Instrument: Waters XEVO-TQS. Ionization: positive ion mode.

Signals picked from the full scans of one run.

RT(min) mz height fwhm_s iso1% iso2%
7.75 172.762 3.9e6 69 - -
7.77 74.450 8.5e6 184 - -
7.77 230.174 4.4e6 45 - -
7.79 147.096 8.9e6 189 - -
7.79 247.008 4.6e6 15 - -
7.79 172.890 4.5e6 35 - -
7.79 172.826 4.1e6 12 - -
7.80 388.139 4.7e6 49 - -
7.80 444.976 3.9e6 4 - -
7.82 386.603 9.0e6 38 - -
7.82 163.737 6.2e6 113 - -
7.82 74.386 4.4e6 35 - -
7.82 230.238 4.4e6 56 - -
7.82 256.801 4.3e6 21 - -
7.82 177.242 4.1e6 18 - -
7.84 74.834 1.3e7 248 - -
7.84 386.987 1.2e7 35 - -
7.84 387.243 1.1e7 39 - -
7.84 386.539 5.9e6 36 - -
7.84 120.854 5.5e6 63 - -
7.84 230.046 4.8e6 52 - -
7.84 216.861 4.8e6 31 - -
7.84 388.331 4.2e6 19 - -
7.84 139.159 4.1e6 119 - -
7.84 120.470 3.9e6 12 - -
7.85 288.483 5.7e6 72 - -
7.85 387.755 5.3e6 46 - -
7.85 226.974 4.9e6 148 - -
7.85 288.931 4.1e6 55 - -
7.87 147.224 8.0e6 62 - -
7.87 163.609 6.0e6 62 - -
7.87 226.782 5.3e6 61 - -
7.87 226.846 5.3e6 102 - -
7.87 138.583 4.9e6 79 - -
7.89 296.868 5.0e6 28 - -
7.89 120.598 4.8e6 105 - -
7.89 297.124 4.5e6 12 - -
7.89 326.630 4.1e6 7 - -
7.89 121.238 4.0e6 11 - -
7.90 223.070 8.6e6 25 - -
7.90 296.740 4.7e6 19 - -
7.90 191.323 4.0e6 20 - -
7.92 405.036 1.7e7 40 - -
7.92 222.622 8.1e6 23 - -
7.92 222.686 7.5e6 22 - -
7.92 387.947 5.0e6 42 - -
7.92 175.322 4.9e6 19 - -
7.92 256.865 4.6e6 12 - -
7.92 173.402 4.0e6 9 - -
7.94 404.844 1.5e7 43 - -
7.94 222.494 6.5e6 26 - -
7.95 404.780 1.5e7 39 - -
7.95 222.814 1.0e7 21 - -
7.95 163.801 6.4e6 62 - -
7.95 163.545 5.2e6 104 - -
7.95 406.125 5.1e6 40 - -
7.95 256.993 4.5e6 9 - -
7.95 288.803 4.3e6 94 - -
7.95 120.214 4.1e6 46 - -
7.97 405.100 1.6e7 41 - -
7.99 405.164 1.5e7 35 - -
7.99 405.356 1.3e7 40 - -
7.99 223.006 9.2e6 21 - -
7.99 222.750 8.0e6 26 - -
7.99 138.647 5.2e6 100 - -
7.99 296.676 5.0e6 21 - -
7.99 227.870 4.9e6 17 - -
7.99 138.519 4.8e6 157 - -
7.99 227.806 4.7e6 22 - -
7.99 388.267 4.7e6 42 - -
7.99 222.430 4.7e6 17 - -
7.99 227.934 4.5e6 20 - -
7.99 227.166 4.3e6 65 - -
7.99 296.548 4.2e6 11 - -
8.00 222.942 9.5e6 16 - -
8.00 386.731 9.3e6 45 - -
8.00 223.134 8.1e6 20 - -
8.00 223.262 6.8e6 22 - -
8.00 279.010 6.5e6 146 - -
8.00 222.558 6.3e6 29 - -
8.00 163.993 6.2e6 99 - -
8.00 164.121 6.2e6 35 - -
8.00 387.883 5.5e6 50 - -
8.00 228.190 5.3e6 16 - -
8.00 228.382 5.2e6 9 - -
8.00 227.038 5.1e6 82 - -
8.00 241.119 4.6e6 11 - -
8.00 297.188 4.4e6 13 - -
8.00 223.326 4.0e6 17 - -
8.00 326.886 3.9e6 13 - -
8.02 222.878 9.9e6 21 - -
8.02 405.484 9.0e6 36 - -
8.02 223.198 8.2e6 22 - -
8.02 227.998 5.5e6 21 - -
8.02 229.854 5.0e6 44 - -
8.02 173.978 4.8e6 167 - -
8.02 138.455 4.4e6 26 - -
8.02 225.054 4.2e6 12 - -
8.02 313.253 4.2e6 33 - -
8.02 164.313 4.0e6 51 - -
8.02 119.638 4.0e6 13 - -
8.02 216.605 3.9e6 11 - -
8.04 386.859 1.3e7 40 - -
8.04 387.307 1.1e7 41 - -
8.04 387.499 8.3e6 35 - -
8.04 174.490 7.1e6 147 - -
8.04 387.627 5.4e6 40 - -
8.04 405.676 5.2e6 41 - -
8.04 405.805 4.9e6 57 - -
8.04 227.614 4.5e6 12 - -
8.05 163.161 2.0e7 109 - -
8.05 180.954 9.0e6 53 - -
8.05 387.435 6.8e6 44 - -
8.05 278.498 6.0e6 145 - -
8.05 387.563 5.6e6 37 - -
8.05 228.062 4.9e6 18 - -
8.05 149.464 4.7e6 19 - -
8.05 227.230 4.7e6 21 - -
8.05 388.331 4.5e6 16 - -
8.05 216.669 4.5e6 38 - -
8.05 230.430 4.1e6 8 - -
8.07 405.228 1.6e7 31 - -
8.07 404.908 1.5e7 35 - -
8.07 404.716 1.4e7 46 - -
8.07 387.051 1.2e7 39 - -
8.07 405.420 1.0e7 45 - -
8.07 75.218 9.8e6 226 - -
8.07 405.548 7.0e6 46 - -
8.07 405.997 6.2e6 41 - -
8.07 149.784 6.1e6 121 - -
8.07 406.317 5.9e6 42 - -
8.07 406.060 5.6e6 47 - -
8.07 405.868 5.3e6 40 - -
8.07 228.126 5.3e6 16 - -
8.07 406.189 5.0e6 35 - -
8.07 387.691 5.0e6 50 - -
8.07 405.740 4.9e6 52 - -
8.07 228.254 4.2e6 15 - -
8.07 60.497 4.0e6 24 - -
8.07 122.006 4.0e6 11 - -
8.09 386.923 1.3e7 45 - -
8.09 404.588 1.3e7 39 - -
8.09 387.115 1.2e7 39 - -
8.09 386.795 1.0e7 40 - -
8.09 387.371 7.8e6 45 - -
8.09 164.057 7.1e6 111 - -
8.09 404.524 6.9e6 37 - -
8.09 164.249 6.5e6 90 - -
8.09 180.506 6.4e6 57 - -
8.09 388.011 5.1e6 54 - -
8.09 90.707 4.9e6 23 - -
8.09 406.253 4.9e6 41 - -
8.09 139.095 4.5e6 67 - -
8.09 229.726 3.9e6 46 - -
8.10 74.962 1.3e7 278 - -
8.10 404.652 1.3e7 45 - -
8.10 387.179 1.2e7 41 - -
8.10 146.840 1.1e7 178 - -
8.10 163.289 1.1e7 88 - -
8.10 386.667 9.7e6 36 - -
8.10 174.554 7.8e6 94 - -
8.10 162.329 7.0e6 39 - -
8.10 388.203 5.6e6 38 - -
8.10 149.656 5.2e6 130 - -
8.10 405.932 4.8e6 48 - -
8.10 173.018 4.3e6 91 - -
8.10 163.417 4.3e6 53 - -
8.10 174.362 4.2e6 32 - -
8.12 163.097 2.3e7 146 - -
8.12 162.777 2.2e7 158 - -
8.12 162.585 2.1e7 151 - -
8.12 163.225 1.6e7 128 - -
8.12 404.972 1.5e7 40 - -
8.12 405.292 1.4e7 39 - -
8.12 180.762 8.2e6 88 - -
8.12 312.933 6.8e6 25 - -
8.12 120.918 6.3e6 116 - -
8.12 388.075 5.1e6 61 - -
8.12 174.106 4.8e6 138 - -
8.12 326.950 4.8e6 15 - -
8.12 313.317 4.3e6 25 - -
8.12 406.381 4.3e6 33 - -
8.12 334.759 4.0e6 11 - -
8.12 121.750 4.0e6 10 - -
8.14 74.578 1.2e7 243 - -
8.14 148.760 1.1e7 123 - -
8.14 149.144 1.0e7 116 - -
8.14 148.376 9.2e6 57 - -
8.14 163.865 8.1e6 51 - -
8.14 180.634 6.7e6 105 - -
8.14 91.155 5.6e6 21 - -
8.14 121.046 5.5e6 151 - -
8.14 90.643 4.9e6 33 - -
8.14 91.027 4.9e6 36 - -
8.14 313.189 4.8e6 36 - -
8.14 90.835 4.6e6 34 - -
8.14 387.819 4.3e6 39 - -
8.14 173.146 4.0e6 21 - -
8.15 162.905 2.2e7 174 - -
8.15 162.649 2.1e7 152 - -
